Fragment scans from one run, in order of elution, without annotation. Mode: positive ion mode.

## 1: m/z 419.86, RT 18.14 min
[
(133.40 113)
(183.66 150)
(219.89 94)
(229.64 85)
(235.75 381)
(253.99 226)
(275.95 45)
(283.99 123)
(299.75 112)
(333.89 88)
(341.88 120)
(351.96 999)
(369.77 658)
(373.66 398)
(383.99 161)
(388.05 728)
(401.16 174)
(402.20 683)
]

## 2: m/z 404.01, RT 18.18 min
[
(133.76 345)
(180.76 59)
(220.20 310)
(232.01 103)
(242.79 525)
(249.81 170)
(286.22 66)
(326.00 138)
(329.86 89)
(335.94 686)
(354.07 799)
(355.31 174)
(357.79 132)
(364.93 213)
(366.31 402)
(367.33 306)
(372.01 249)
(385.95 999)
]

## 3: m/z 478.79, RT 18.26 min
[
(216.89 143)
(218.84 33)
(244.71 45)
(372.59 94)
(446.66 106)
(460.72 999)
]

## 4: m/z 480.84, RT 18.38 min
[
(216.73 79)
(243.95 41)
(246.69 217)
(294.99 73)
(369.89 62)
(390.97 42)
(443.63 119)
(448.47 383)
(452.89 51)
(460.46 100)
(462.69 999)
(463.94 195)
(480.52 340)
]

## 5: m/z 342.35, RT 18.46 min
[
(104.87 481)
(121.72 999)
(122.74 219)
(145.83 209)
(199.06 86)
(202.96 90)
(203.81 45)
(220.74 121)
(223.21 94)
(238.76 188)
(250.16 216)
(275.33 230)
(296.83 393)
(315.37 265)
(342.02 348)
(342.75 41)
]

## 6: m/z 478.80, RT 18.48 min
[
(150.01 257)
(150.94 46)
(204.20 49)
(234.78 999)
(235.60 91)
(236.76 49)
(239.97 44)
(394.05 95)
(460.01 60)
(460.82 131)
]

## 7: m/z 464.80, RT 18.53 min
[
(173.10 102)
(186.74 42)
(187.99 999)
(188.82 42)
(217.78 52)
(218.86 129)
(221.00 46)
(404.77 70)
(433.39 62)
]

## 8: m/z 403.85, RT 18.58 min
[
(133.81 170)
(189.90 442)
(242.53 180)
(250.08 186)
(252.17 303)
(256.83 104)
(271.95 124)
(272.62 106)
(328.03 208)
(336.03 487)
(354.05 674)
(365.28 999)
(366.35 394)
(367.80 123)
(370.64 203)
(371.66 122)
(385.94 586)
(397.71 123)
]

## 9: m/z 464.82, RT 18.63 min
[
(173.17 61)
(185.81 38)
(188.02 999)
(188.98 85)
(218.66 125)
(405.93 31)
(431.83 40)
(433.70 111)
]

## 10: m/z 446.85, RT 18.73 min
[
(133.95 197)
(187.98 152)
(218.13 86)
(218.80 999)
(415.81 39)
]

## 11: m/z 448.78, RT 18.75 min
[
(133.96 242)
(188.10 108)
(218.20 34)
(218.81 999)
(219.74 41)
(220.76 50)
]

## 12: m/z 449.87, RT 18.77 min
[
(134.01 248)
(135.07 62)
(188.04 113)
(189.06 44)
(218.18 40)
(218.82 999)
(219.83 382)
(220.77 52)
(417.80 84)
(418.84 48)
]

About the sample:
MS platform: LCQ Classic
Preparation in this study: Cyanobacterial extracts fractionated into nine fractions by polarity; LC-MS/MS on an LCQ Classic.
This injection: run type: standard; material: barbamide
Data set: Molecular networking as a dereplication strategy-Figure 3
Accession: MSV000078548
